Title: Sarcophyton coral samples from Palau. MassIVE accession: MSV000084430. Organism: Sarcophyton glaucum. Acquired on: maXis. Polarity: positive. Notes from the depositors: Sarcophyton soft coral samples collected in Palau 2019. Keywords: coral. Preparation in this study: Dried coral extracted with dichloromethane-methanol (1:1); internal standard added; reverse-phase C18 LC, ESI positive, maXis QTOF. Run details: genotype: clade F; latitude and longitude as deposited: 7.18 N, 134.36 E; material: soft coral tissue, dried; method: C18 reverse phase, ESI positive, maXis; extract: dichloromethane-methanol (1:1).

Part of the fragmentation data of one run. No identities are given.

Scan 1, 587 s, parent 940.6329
[
104.0770(0.07)
107.0545(0.01)
132.0744(0.07)
314.0896(0.12)
315.0940(0.01)
341.2997(0.01)
355.1758(0.01)
530.3375(0.01)
544.2507(0.01)
544.3606(0.62)
545.3646(0.23)
546.3721(0.05)
562.3729(0.20)
563.3770(0.08)
564.3833(0.02)
585.2527(0.01)
589.2026(0.01)
595.4349(0.01)
616.4569(0.01)
623.4550(0.01)
624.3430(0.01)
629.2387(0.01)
641.4792(0.01)
642.3368(0.01)
647.2000(0.01)
665.2123(0.06)
666.2158(0.02)
681.5842(0.01)
682.5861(0.01)
871.5546(0.01)
937.6205(0.01)
937.6705(0.01)
938.5566(0.01)
938.6758(0.01)
938.7630(0.01)
940.6317(1.00)
]

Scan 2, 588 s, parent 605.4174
[
93.0377(0.03)
95.0522(0.02)
105.0392(0.02)
107.0556(0.02)
121.0731(0.03)
133.0773(0.02)
135.0892(0.02)
145.0753(0.02)
147.0919(0.03)
151.0468(0.02)
159.0926(0.03)
169.0792(0.02)
173.1108(0.02)
183.0944(0.02)
187.0907(0.02)
187.1267(0.02)
197.1125(0.03)
199.1271(0.04)
201.1083(0.04)
203.1246(0.02)
211.1311(0.03)
239.1288(0.02)
253.1793(0.06)
271.1926(0.02)
281.1777(0.04)
289.1268(0.02)
299.1885(0.04)
327.2188(0.04)
352.1904(0.02)
353.2000(1.00)
354.2029(0.20)
355.2119(0.05)
573.4127(0.07)
602.4729(0.07)
603.4619(0.11)
605.4173(0.48)
]

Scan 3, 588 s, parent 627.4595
[
84.9945(0.07)
107.0571(0.03)
109.0716(0.06)
121.0726(0.04)
135.0894(0.04)
159.0925(0.03)
161.1111(0.03)
191.1570(0.04)
249.1344(0.04)
253.1799(0.04)
299.1845(0.03)
301.2034(0.03)
311.2098(0.05)
322.1753(0.03)
323.1848(0.06)
325.2039(0.04)
327.2162(0.04)
339.1812(0.06)
341.1989(0.17)
342.2013(0.04)
355.1778(0.03)
369.1949(0.14)
370.1969(0.04)
371.2108(0.99)
372.2149(0.25)
373.2272(1.00)
374.2291(0.17)
381.1983(0.03)
569.4502(0.03)
583.4362(0.04)
624.0325(0.13)
624.4376(0.15)
624.5190(0.26)
625.4420(0.46)
625.5237(0.14)
627.4591(0.56)
]

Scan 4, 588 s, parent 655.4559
[
84.9944(0.06)
105.0400(0.03)
107.0539(0.03)
123.0147(0.03)
131.0577(0.04)
147.0930(0.03)
276.2540(0.03)
295.1914(0.04)
311.2108(0.03)
334.3001(0.04)
337.1659(0.03)
339.1842(0.49)
340.1884(0.10)
341.1982(0.07)
342.2075(0.02)
351.1836(0.03)
353.2002(0.11)
371.2100(0.05)
397.1912(0.08)
397.2285(0.04)
399.2067(0.64)
400.2118(0.13)
401.2224(0.14)
403.2359(0.04)
514.4937(0.06)
533.5118(0.04)
593.4495(0.03)
595.4325(0.07)
596.4390(0.06)
597.4497(0.09)
598.4628(0.03)
599.4609(0.04)
652.4929(0.05)
653.3434(0.03)
653.4484(0.17)
655.4570(1.00)
]

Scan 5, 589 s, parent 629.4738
[
84.9959(0.07)
121.0742(0.03)
133.0726(0.03)
135.0933(0.04)
185.1099(0.03)
189.1080(0.03)
209.1739(0.06)
211.1317(0.03)
249.1333(0.05)
299.1877(0.04)
311.2104(0.04)
317.2012(0.02)
323.1853(0.03)
325.2052(0.03)
327.2195(0.03)
329.2350(0.02)
341.1978(0.13)
342.2020(0.05)
343.2151(0.03)
355.0609(0.03)
357.2024(0.03)
370.2008(0.03)
371.2112(1.00)
372.2139(0.25)
373.2261(0.62)
374.2314(0.13)
375.2396(0.03)
376.2239(0.03)
573.4159(0.03)
583.4279(0.04)
626.4530(0.15)
626.5380(0.28)
627.3185(0.03)
627.4591(0.75)
627.5284(0.18)
629.4704(0.89)
]

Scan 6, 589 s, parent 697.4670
[
123.0152(0.02)
147.0918(0.02)
205.1043(0.02)
251.1069(0.03)
287.1126(0.02)
319.1747(0.03)
337.2066(0.04)
341.2017(0.03)
374.2969(0.05)
375.3023(0.03)
381.1954(0.51)
382.1988(0.14)
383.2062(0.03)
397.2326(0.05)
399.2134(0.02)
438.2952(0.07)
441.2199(0.63)
442.2235(0.16)
443.2309(0.06)
443.2682(0.02)
447.2451(0.04)
469.3126(0.03)
515.3643(0.03)
577.4284(0.04)
579.4359(0.08)
580.4430(0.03)
630.5480(0.06)
637.4440(0.19)
638.4506(0.09)
639.4568(0.14)
640.4657(0.03)
681.5037(0.03)
694.5419(0.23)
695.4041(0.03)
695.5466(0.15)
697.4668(1.00)
]

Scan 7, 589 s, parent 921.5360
[
305.9653(0.02)
537.2036(0.01)
549.2055(0.02)
565.1970(0.03)
566.2029(0.02)
567.1980(0.01)
579.2477(0.01)
583.2084(0.05)
584.2074(0.02)
593.1912(0.07)
594.2040(0.02)
595.1923(0.03)
599.2818(0.02)
607.2440(0.02)
611.2350(0.02)
624.2115(0.02)
625.2213(1.00)
626.2245(0.45)
627.2206(0.41)
628.2196(0.10)
629.2273(0.03)
639.2794(0.02)
642.2248(0.08)
643.2319(0.41)
644.2339(0.21)
645.2296(0.15)
646.2380(0.04)
903.5265(0.08)
904.5233(0.07)
905.5224(0.06)
906.5159(0.02)
917.5778(0.02)
918.5778(0.03)
919.5326(0.02)
919.5710(0.02)
921.5295(0.10)
]

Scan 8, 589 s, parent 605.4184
[
107.0565(0.10)
121.0731(0.14)
133.0741(0.13)
135.0533(0.07)
145.0772(0.06)
149.1065(0.07)
159.0937(0.12)
161.0724(0.08)
161.1096(0.10)
185.1114(0.10)
187.1307(0.06)
197.0566(0.06)
199.1272(0.10)
219.1192(0.07)
223.0767(0.06)
229.1776(0.06)
237.0550(0.06)
253.1803(0.06)
293.1991(0.06)
327.2207(0.21)
339.1823(0.06)
347.1643(0.07)
347.2130(0.06)
352.1812(0.09)
353.2014(0.84)
354.2053(0.27)
355.2087(0.06)
503.3643(0.06)
543.4626(0.09)
573.4144(0.18)
574.4072(0.08)
585.4471(0.09)
602.4804(0.73)
603.4044(0.47)
603.4571(0.89)
605.4170(1.00)
]

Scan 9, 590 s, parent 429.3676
[
95.0542(0.03)
121.0739(0.03)
137.0341(0.03)
137.0698(0.07)
139.0497(0.04)
145.0742(0.02)
149.0715(0.14)
151.0515(0.03)
159.0933(0.03)
163.0884(0.17)
165.0678(1.00)
166.0717(0.11)
167.0461(0.05)
173.1109(0.04)
175.0885(0.05)
177.0693(0.24)
177.1081(0.03)
178.0749(0.03)
179.0859(0.02)
186.0818(0.02)
187.0915(0.05)
189.1082(0.02)
191.0856(0.16)
192.0900(0.02)
201.1065(0.07)
203.0893(0.02)
205.1035(0.18)
206.1087(0.03)
219.1224(0.08)
220.1220(0.02)
261.1703(0.03)
275.1920(0.02)
317.2342(0.03)
414.3438(0.02)
427.2979(0.07)
429.3654(0.12)
]

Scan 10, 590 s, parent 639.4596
[
84.9946(0.02)
95.0522(0.02)
109.0352(0.02)
121.0736(0.02)
159.0939(0.02)
225.1316(0.04)
262.2381(0.03)
280.2496(0.02)
299.1861(0.02)
311.1890(0.06)
323.1876(0.03)
325.2023(0.06)
337.1670(0.07)
338.1712(0.02)
339.2915(0.02)
353.1996(0.05)
355.1792(0.82)
356.1829(0.24)
357.1870(0.03)
383.2155(0.04)
384.2368(0.02)
385.2269(0.10)
386.2302(0.02)
387.2048(0.04)
387.2427(0.02)
500.4808(0.08)
518.4908(0.06)
579.4370(0.04)
581.4553(0.06)
583.4622(0.03)
621.4524(0.02)
622.4506(0.02)
636.4345(0.03)
636.5175(0.07)
637.4522(0.09)
639.4594(1.00)
]

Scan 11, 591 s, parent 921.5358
[
305.9698(0.04)
306.9731(0.01)
549.2103(0.01)
565.1972(0.04)
567.1957(0.02)
582.2079(0.02)
582.2347(0.02)
583.2101(0.05)
584.2095(0.03)
585.2166(0.02)
593.1921(0.06)
594.1973(0.03)
595.1996(0.03)
598.2801(0.02)
599.2911(0.02)
624.2101(0.02)
625.2216(1.00)
626.2247(0.40)
627.2212(0.38)
628.2214(0.08)
629.2224(0.03)
642.2245(0.09)
643.2327(0.42)
644.2360(0.21)
645.2308(0.12)
646.2321(0.03)
877.5781(0.01)
903.5256(0.10)
904.5281(0.07)
905.5286(0.06)
906.5200(0.03)
918.5481(0.03)
918.6085(0.03)
919.5503(0.02)
919.6157(0.02)
921.5372(0.12)
]

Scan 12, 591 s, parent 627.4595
[
81.0357(0.03)
84.9947(0.06)
107.0555(0.03)
133.0724(0.02)
137.1078(0.02)
183.0952(0.02)
237.0919(0.03)
251.1136(0.02)
253.1768(0.04)
264.2531(0.02)
295.1761(0.03)
299.1876(0.03)
311.2126(0.06)
327.2182(0.12)
339.1812(0.04)
341.2000(0.12)
342.2021(0.04)
353.1471(0.03)
367.1768(0.03)
368.1855(0.02)
369.1982(0.24)
370.2030(0.06)
371.2107(1.00)
372.2138(0.26)
373.2239(0.12)
374.2298(0.03)
375.2505(0.03)
543.3937(0.04)
567.4341(0.03)
569.4508(0.04)
624.0332(0.10)
624.5204(0.21)
625.0423(0.02)
625.4442(0.53)
625.5145(0.17)
627.4581(0.71)
]

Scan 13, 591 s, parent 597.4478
[
107.0555(0.02)
109.0720(0.01)
163.0886(0.02)
173.1074(0.02)
181.0629(0.02)
187.1298(0.01)
201.1471(0.02)
221.0981(0.02)
237.0583(0.05)
238.2355(0.03)
249.1360(0.02)
280.2515(0.03)
291.1438(0.02)
297.2804(0.02)
310.3064(0.01)
323.1862(0.05)
325.2045(0.05)
337.1663(0.06)
338.1719(0.09)
339.1827(0.23)
339.2922(0.08)
340.1893(0.03)
341.1992(0.28)
342.2042(0.06)
343.2158(0.16)
345.2294(0.12)
371.2112(0.10)
537.3970(0.02)
539.3968(0.02)
553.4625(0.03)
579.4376(0.02)
581.4473(0.02)
594.4294(0.04)
595.3220(0.03)
595.4333(0.32)
597.4472(1.00)
]

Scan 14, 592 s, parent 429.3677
[
95.0537(0.02)
109.0708(0.02)
135.0529(0.05)
137.0705(0.05)
139.0491(0.03)
149.0710(0.11)
159.0923(0.02)
163.0883(0.14)
164.0903(0.02)
165.0680(1.00)
166.0716(0.08)
167.0475(0.03)
173.1105(0.04)
175.0902(0.08)
176.0621(0.02)
177.0687(0.21)
177.1053(0.02)
178.0729(0.02)
179.0834(0.04)
187.0912(0.03)
189.1084(0.02)
191.0868(0.13)
192.0897(0.02)
201.1086(0.05)
203.0887(0.02)
205.1034(0.16)
206.1051(0.02)
215.1243(0.02)
219.1202(0.07)
233.1376(0.03)
247.1545(0.03)
261.1699(0.02)
289.2042(0.03)
303.2208(0.02)
427.2982(0.03)
429.3680(0.13)
]

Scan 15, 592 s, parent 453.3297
[
100.0445(0.03)
123.0147(0.05)
154.9875(0.04)
163.0520(0.04)
175.1213(0.03)
179.0421(0.04)
179.0817(0.04)
181.0585(0.03)
187.0161(1.00)
188.0220(0.15)
195.0790(0.05)
205.0250(0.07)
234.1792(0.04)
251.1139(0.03)
253.0917(0.03)
315.1461(0.04)
361.1509(0.03)
365.1396(0.03)
451.2232(0.10)
451.2677(0.05)
453.3268(0.21)
]

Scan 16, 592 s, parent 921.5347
[
305.9701(0.03)
549.2047(0.01)
565.2013(0.04)
566.2032(0.01)
567.2023(0.02)
582.2069(0.03)
583.2070(0.05)
584.2122(0.02)
593.1980(0.06)
594.2010(0.03)
595.1922(0.03)
598.2800(0.01)
607.2568(0.01)
610.2390(0.01)
611.2383(0.02)
624.2159(0.02)
625.2219(1.00)
626.2242(0.38)
627.2225(0.35)
628.2231(0.11)
629.2194(0.02)
642.2258(0.11)
643.2306(0.39)
644.2328(0.19)
645.2316(0.14)
646.2346(0.05)
778.5846(0.05)
779.5858(0.04)
903.5264(0.10)
904.5273(0.08)
905.5198(0.07)
906.5279(0.02)
918.5458(0.02)
918.5812(0.02)
919.6083(0.02)
921.5311(0.14)
]

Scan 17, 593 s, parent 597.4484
[
93.0376(0.03)
121.0732(0.03)
131.0566(0.03)
143.0617(0.04)
147.0925(0.06)
151.0877(0.04)
181.0638(0.03)
193.0661(0.03)
209.1092(0.03)
237.0578(0.05)
237.0931(0.04)
238.2371(0.03)
249.1320(0.10)
289.1626(0.03)
323.1847(0.06)
325.2036(0.04)
327.2184(0.04)
337.1654(0.04)
338.1685(0.03)
339.1835(0.19)
339.2890(0.05)
340.1877(0.07)
341.2000(0.34)
342.2041(0.06)
343.2136(0.17)
344.2198(0.03)
345.2300(0.37)
533.4171(0.04)
553.4567(0.03)
555.4673(0.05)
577.4180(0.03)
579.4335(0.05)
594.4127(0.05)
595.3270(0.04)
595.4346(0.47)
597.4468(1.00)
]

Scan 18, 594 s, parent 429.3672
[
107.0542(0.05)
109.0721(0.03)
135.0537(0.05)
135.0911(0.03)
137.0310(0.02)
137.0706(0.05)
139.0465(0.04)
149.0717(0.13)
159.0946(0.03)
163.0873(0.13)
165.0679(1.00)
166.0718(0.14)
173.1099(0.02)
175.0885(0.04)
177.0690(0.26)
177.1045(0.03)
178.0755(0.03)
179.0820(0.04)
189.1057(0.03)
191.0857(0.17)
192.0895(0.03)
201.1082(0.05)
205.1040(0.17)
206.1061(0.03)
215.1263(0.03)
219.1194(0.09)
220.1231(0.04)
233.1367(0.06)
243.1545(0.02)
247.1520(0.06)
261.1693(0.03)
289.2043(0.02)
317.2387(0.03)
411.3608(0.02)
427.2960(0.04)
429.3661(0.19)
]

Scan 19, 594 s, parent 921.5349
[
305.9680(0.02)
549.2006(0.01)
565.1994(0.04)
566.2018(0.01)
575.1848(0.01)
582.1975(0.01)
583.2128(0.05)
584.2158(0.02)
585.2097(0.02)
593.1942(0.07)
594.1953(0.02)
595.1929(0.02)
607.2559(0.02)
611.2435(0.01)
625.2217(1.00)
626.2236(0.42)
627.2209(0.41)
628.2222(0.11)
629.2250(0.02)
642.2258(0.10)
643.2321(0.39)
644.2344(0.18)
645.2322(0.15)
646.2321(0.05)
778.5807(0.04)
779.5856(0.02)
903.5200(0.10)
904.5240(0.07)
905.5292(0.05)
906.5217(0.02)
917.5871(0.01)
918.5355(0.01)
918.5803(0.02)
919.5387(0.01)
919.6102(0.01)
921.5389(0.13)
]

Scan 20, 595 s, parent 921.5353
[
305.9716(0.02)
565.2023(0.03)
566.2000(0.01)
567.1920(0.01)
582.2050(0.02)
583.2078(0.05)
584.2137(0.02)
585.2073(0.02)
593.1971(0.08)
594.1982(0.03)
595.1917(0.03)
607.2539(0.02)
610.2393(0.01)
625.2225(1.00)
626.2249(0.44)
627.2209(0.35)
628.2222(0.12)
629.2314(0.03)
642.2263(0.09)
643.2322(0.39)
644.2340(0.19)
645.2332(0.15)
646.2351(0.05)
778.5802(0.01)
779.5874(0.01)
903.5223(0.09)
904.5249(0.06)
905.5237(0.06)
906.5231(0.03)
919.5804(0.01)
921.5359(0.11)
]

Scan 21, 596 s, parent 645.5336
[
121.0735(0.01)
256.2463(0.01)
262.2382(0.04)
263.2411(0.01)
264.2540(0.14)
265.2575(0.03)
280.2499(0.07)
281.2548(0.01)
355.2145(0.01)
357.1927(0.02)
358.1989(0.02)
359.2043(0.01)
387.2404(0.01)
500.4788(0.07)
501.4845(0.02)
502.4941(0.15)
503.4977(0.05)
504.5050(0.01)
518.4916(0.06)
519.4940(0.03)
520.5043(0.19)
521.5110(0.06)
522.5196(0.01)
567.4362(0.02)
583.4630(0.02)
584.4676(0.01)
642.4755(0.05)
643.4552(1.00)
]

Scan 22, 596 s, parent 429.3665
[
135.0531(0.03)
137.0695(0.12)
138.0732(0.03)
149.0702(0.16)
155.0469(0.03)
163.0885(0.16)
165.0680(1.00)
166.0699(0.20)
173.1100(0.03)
175.0541(0.03)
175.0926(0.03)
177.0687(0.24)
177.1045(0.03)
178.0680(0.03)
179.0885(0.05)
181.0576(0.05)
187.0922(0.06)
188.0966(0.04)
189.1075(0.03)
191.0846(0.08)
192.0950(0.05)
193.1033(0.07)
201.1063(0.07)
205.1019(0.16)
215.1275(0.03)
219.1178(0.08)
233.1358(0.05)
237.0973(0.04)
247.1534(0.04)
275.1787(0.04)
289.2061(0.03)
303.2199(0.05)
385.1878(0.03)
427.2395(0.06)
427.2947(0.12)
429.3643(0.15)
]

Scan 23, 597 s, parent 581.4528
[
93.0369(0.03)
105.0395(0.04)
107.0546(0.04)
109.0704(0.05)
133.0738(0.10)
135.0909(0.04)
145.0757(0.09)
147.0924(0.11)
155.0626(0.04)
161.1120(0.04)
173.1096(0.04)
175.1262(0.04)
181.0784(0.04)
183.0975(0.03)
185.1135(0.06)
195.0980(0.04)
209.1121(0.05)
222.1195(0.03)
251.1636(0.07)
267.1965(0.03)
295.1888(0.05)
323.1870(0.21)
324.1957(0.06)
325.2035(0.86)
326.2067(0.20)
327.2176(0.16)
328.2188(0.03)
351.1845(0.29)
352.1897(0.09)
353.1990(0.08)
578.4501(0.04)
578.5870(0.08)
578.6633(0.04)
579.4355(0.63)
579.5885(0.04)
581.4515(1.00)
]

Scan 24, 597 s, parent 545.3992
[
93.0364(0.07)
95.0537(0.13)
107.0563(0.15)
123.0130(0.08)
123.0910(0.08)
135.0947(0.07)
145.0798(0.10)
147.0937(0.12)
149.1088(0.12)
159.0928(0.15)
163.0867(0.08)
189.1422(0.07)
199.1276(0.08)
227.1676(0.08)
231.1598(0.09)
267.1960(0.13)
268.1978(0.09)
279.2172(0.16)
286.2086(0.07)
287.1460(0.15)
287.1882(0.37)
288.1855(0.10)
288.2581(0.08)
289.1594(0.18)
289.2016(0.12)
290.1614(0.09)
339.1809(0.19)
341.1924(0.09)
346.2763(0.38)
347.2829(0.11)
414.3448(0.16)
481.4013(0.15)
482.4115(0.08)
542.4245(0.13)
543.4329(1.00)
545.4039(1.00)
]

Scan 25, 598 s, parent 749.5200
[
109.0702(0.01)
184.0526(0.10)
185.0558(0.02)
313.2618(0.03)
314.2656(0.01)
325.2031(0.01)
361.2714(0.01)
475.3264(0.01)
491.2732(0.01)
493.2732(0.06)
494.2793(0.02)
496.3005(0.01)
497.3061(0.16)
498.3080(0.05)
499.3138(0.01)
581.4540(0.02)
582.4469(0.01)
687.5045(0.01)
689.4922(0.01)
746.5964(0.01)
747.5154(0.01)
747.5964(0.01)
749.5204(1.00)
]

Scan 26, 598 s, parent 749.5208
[
91.0064(0.01)
95.0524(0.01)
184.0523(0.08)
185.0570(0.01)
239.2207(0.01)
275.1896(0.01)
309.2364(0.01)
313.2618(0.03)
314.2646(0.01)
325.2053(0.01)
383.3598(0.01)
493.2740(0.07)
494.2783(0.02)
495.2830(0.01)
497.3062(0.19)
498.3096(0.04)
499.3112(0.01)
579.4434(0.01)
581.4527(0.02)
687.4927(0.01)
689.4922(0.01)
746.5898(0.01)
747.5269(0.01)
749.5211(1.00)
]

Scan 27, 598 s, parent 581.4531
[
93.0375(0.02)
95.0526(0.03)
107.0541(0.02)
109.0698(0.02)
121.0729(0.02)
123.0522(0.02)
131.0593(0.02)
133.0745(0.03)
145.0770(0.03)
147.0923(0.04)
157.0747(0.03)
159.0931(0.03)
161.1092(0.04)
171.0951(0.02)
173.1133(0.04)
185.1098(0.02)
187.1278(0.03)
197.1136(0.02)
199.1287(0.04)
211.1359(0.02)
267.1955(0.04)
282.2628(0.02)
323.1874(0.14)
324.1930(0.05)
325.2030(1.00)
326.2064(0.19)
327.2170(0.11)
328.2209(0.03)
351.1854(0.03)
578.4222(0.04)
578.5864(0.03)
579.3095(0.03)
579.3525(0.02)
579.4376(0.37)
579.5870(0.03)
581.4526(0.58)
]

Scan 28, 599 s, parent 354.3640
[
85.0661(0.05)
179.0465(0.02)
181.0611(0.04)
209.0643(0.06)
214.2019(0.03)
294.1239(0.03)
295.1407(0.03)
310.3381(0.05)
334.1592(0.03)
352.3566(0.03)
354.3634(1.00)
]

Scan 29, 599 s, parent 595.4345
[
121.0743(0.03)
123.0546(0.02)
135.0899(0.02)
145.0745(0.03)
149.1089(0.04)
161.1100(0.03)
173.1100(0.03)
181.0613(0.03)
193.1028(0.03)
199.1292(0.02)
237.0601(0.08)
249.1326(0.10)
250.1379(0.03)
250.2008(0.02)
291.1476(0.05)
307.1898(0.03)
317.1591(0.04)
323.1894(0.02)
325.2025(0.06)
337.1677(0.24)
338.1682(0.06)
339.1842(0.35)
340.1864(0.08)
341.1989(0.18)
342.2032(0.06)
343.2151(0.16)
367.2120(0.03)
525.3876(0.03)
533.4058(0.04)
535.4120(0.03)
592.4127(0.11)
592.4987(0.03)
592.6794(0.07)
593.3339(0.04)
593.4155(0.19)
595.4352(1.00)
]

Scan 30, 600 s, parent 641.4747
[
108.0182(0.02)
250.2008(0.02)
262.2367(0.04)
264.2548(0.07)
280.2500(0.04)
323.1878(0.01)
325.2036(0.09)
326.2059(0.02)
352.3135(0.06)
353.2033(0.02)
355.1816(0.01)
355.2116(0.02)
357.1964(0.02)
381.1952(0.03)
382.2000(0.04)
383.2115(0.03)
385.2281(0.23)
386.2319(0.06)
387.2181(0.02)
387.2369(0.02)
416.3115(0.02)
500.4810(0.07)
502.4965(0.08)
503.4956(0.02)
518.4911(0.07)
519.4942(0.02)
520.5062(0.09)
579.4353(0.03)
580.4415(0.01)
581.4526(0.17)
582.4578(0.06)
583.4645(0.03)
638.4493(0.05)
638.5380(0.02)
639.4597(0.12)
641.4756(1.00)
]

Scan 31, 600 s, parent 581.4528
[
95.0511(0.03)
105.0389(0.02)
107.0525(0.02)
109.0732(0.03)
119.0583(0.04)
123.0871(0.02)
131.0603(0.02)
133.0743(0.02)
135.0882(0.02)
145.0735(0.04)
146.0556(0.04)
147.0915(0.03)
157.0768(0.02)
159.0933(0.03)
161.1097(0.04)
193.0676(0.02)
201.1461(0.02)
209.0630(0.02)
211.1255(0.02)
219.0837(0.02)
267.1978(0.04)
323.1876(0.27)
324.1901(0.04)
325.2032(0.54)
326.2058(0.16)
327.2169(0.14)
329.2394(0.02)
351.1883(0.02)
353.1992(0.07)
578.4209(0.05)
578.5851(0.07)
578.6685(0.03)
579.3385(0.02)
579.4378(0.37)
579.5862(0.03)
581.4515(1.00)
]

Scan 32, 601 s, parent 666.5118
[
129.9749(0.01)
147.9880(0.05)
152.0450(0.02)
161.1065(0.01)
166.0632(0.01)
183.0831(0.02)
251.1830(0.01)
319.1792(0.02)
347.2169(0.02)
355.2152(0.04)
374.2945(0.12)
375.2988(0.05)
376.3114(0.02)
399.2099(0.02)
411.2480(0.01)
411.2786(0.02)
438.2953(0.30)
439.2995(0.08)
440.2945(0.02)
531.4742(0.01)
540.4769(0.02)
542.4883(0.05)
558.4856(0.02)
560.5049(0.05)
561.5046(0.01)
602.5114(0.31)
603.4630(0.02)
603.5164(0.12)
604.5168(0.03)
609.4529(0.01)
611.4641(0.07)
612.4916(0.01)
663.4722(0.02)
664.4559(0.02)
664.5525(0.01)
666.5112(1.00)
]

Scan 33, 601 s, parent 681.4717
[
175.0885(0.01)
176.0961(0.01)
203.0884(0.01)
207.0797(0.02)
211.1269(0.01)
213.0674(0.01)
269.1756(0.01)
293.1755(0.04)
337.1676(0.48)
338.1717(0.09)
339.1801(0.02)
353.1996(0.03)
354.2017(0.01)
355.1779(0.01)
397.1916(0.64)
398.1957(0.19)
399.2022(0.02)
415.2019(0.01)
424.2805(0.01)
454.2947(0.03)
497.3562(0.01)
612.4976(0.09)
613.4991(0.03)
614.4989(0.01)
621.4496(0.14)
622.4529(0.06)
623.4611(0.02)
625.4518(0.01)
678.5121(0.02)
679.4655(0.02)
681.4712(1.00)
]

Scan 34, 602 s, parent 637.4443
[
321.1717(0.18)
322.1763(0.05)
381.1962(1.00)
382.1992(0.26)
383.2049(0.04)
577.4207(0.03)
578.4213(0.02)
579.4348(0.01)
581.4550(0.01)
634.5029(0.01)
635.4406(0.02)
637.4446(0.69)
]

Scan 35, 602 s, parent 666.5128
[
147.9888(0.06)
152.0442(0.02)
159.0939(0.02)
161.0711(0.02)
183.0805(0.09)
207.1564(0.03)
235.0793(0.03)
259.1547(0.03)
287.1895(0.02)
297.1709(0.03)
319.1785(0.07)
339.1825(0.03)
347.2115(0.10)
352.3088(0.02)
355.2147(0.12)
365.2233(0.05)
374.2955(0.15)
375.2985(0.05)
381.1951(0.02)
399.2064(0.04)
411.2834(0.03)
438.2964(0.39)
439.3003(0.11)
440.2960(0.03)
531.4728(0.02)
542.4958(0.06)
558.4825(0.03)
560.4978(0.07)
602.5115(0.31)
603.4623(0.08)
603.5148(0.12)
604.4630(0.02)
611.4650(0.14)
612.4932(0.09)
663.4890(0.04)
666.5120(1.00)
]

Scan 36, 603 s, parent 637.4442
[
109.0714(0.01)
119.0581(0.01)
123.0876(0.01)
133.0778(0.01)
145.0744(0.01)
147.0926(0.02)
157.0781(0.01)
183.0809(0.01)
207.1565(0.01)
215.1259(0.01)
319.1605(0.02)
321.1721(0.21)
322.1759(0.05)
323.1859(0.01)
325.2060(0.01)
347.2162(0.01)
349.2635(0.01)
353.1979(0.01)
355.1792(0.01)
379.1822(0.05)
381.1956(1.00)
382.2000(0.22)
383.2088(0.05)
385.2226(0.02)
575.4049(0.04)
576.3991(0.01)
577.4218(0.06)
578.4258(0.04)
579.4365(0.03)
581.4516(0.03)
634.4604(0.01)
634.5064(0.02)
635.4312(0.05)
637.4438(0.65)
]

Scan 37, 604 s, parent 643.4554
[
262.2384(0.02)
264.2539(0.04)
265.2565(0.01)
280.2499(0.02)
325.2061(0.01)
327.2179(0.01)
352.3117(0.01)
357.1992(0.01)
371.2126(0.01)
385.2284(0.03)
386.2280(0.01)
387.2089(0.05)
388.2078(0.01)
388.2465(0.01)
389.2173(0.01)
389.2603(0.01)
405.2173(0.01)
416.3163(0.01)
500.4767(0.03)
501.4798(0.01)
502.4955(0.07)
503.4973(0.01)
518.4893(0.02)
519.4919(0.01)
520.5038(0.07)
521.5098(0.02)
535.3134(0.01)
581.4525(0.02)
582.4579(0.01)
583.4546(0.01)
585.4788(0.01)
627.5241(0.01)
640.4594(0.03)
640.5359(0.01)
641.4750(0.15)
643.4550(1.00)
]

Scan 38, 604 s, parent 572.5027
[
81.0350(0.40)
93.0355(0.09)
95.0531(0.34)
105.0385(0.21)
107.0541(0.08)
109.0710(0.20)
119.0565(0.11)
121.0723(0.10)
123.0897(0.11)
131.0577(0.15)
133.0741(0.16)
145.0773(0.12)
147.0909(0.13)
159.0939(0.36)
161.1103(0.11)
173.1104(0.25)
175.1248(0.18)
179.1571(0.13)
189.1430(0.12)
231.1952(0.14)
257.2118(0.74)
274.2389(0.44)
275.2264(0.27)
280.2498(1.00)
281.2515(0.23)
292.2504(0.13)
313.1685(0.13)
315.1815(0.13)
317.1969(0.11)
333.1968(0.08)
376.3102(0.13)
536.4790(0.18)
554.4933(0.37)
555.4936(0.14)
569.4264(0.34)
570.4150(0.21)
]

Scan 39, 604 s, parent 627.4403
[
84.9936(0.09)
95.0533(0.08)
109.0720(0.07)
123.0889(0.07)
144.0755(0.06)
175.0888(0.05)
189.1421(0.06)
191.0842(0.09)
191.1613(0.08)
209.1742(0.06)
265.0899(0.05)
295.1788(0.08)
297.1920(0.05)
311.2082(0.09)
319.2127(0.06)
323.1862(0.97)
324.1903(0.21)
325.2010(0.08)
327.2196(0.16)
339.1824(0.15)
341.1994(0.29)
342.2035(0.09)
367.1786(0.16)
368.1841(0.35)
369.1947(0.56)
369.2400(0.09)
370.1975(0.15)
371.2089(0.40)
372.2148(0.18)
373.2255(0.28)
374.2302(0.06)
624.0323(0.18)
624.4619(0.20)
624.5195(0.53)
625.3130(0.10)
625.4467(1.00)
]

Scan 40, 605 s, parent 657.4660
[
147.0913(0.01)
201.1100(0.01)
211.1281(0.01)
215.1218(0.01)
253.1790(0.01)
281.1794(0.01)
299.1931(0.01)
313.1654(0.01)
327.2169(0.01)
353.1995(0.17)
354.2018(0.04)
355.2153(0.02)
356.2211(0.01)
371.2119(0.01)
399.2057(0.01)
399.2449(0.01)
401.2250(0.02)
402.2288(0.01)
433.2679(0.01)
514.4910(0.01)
589.4787(0.01)
595.4360(0.01)
597.4520(0.02)
598.4506(0.01)
599.4571(0.01)
654.4843(0.01)
654.5629(0.01)
655.4633(0.04)
655.5696(0.01)
657.4703(1.00)
]
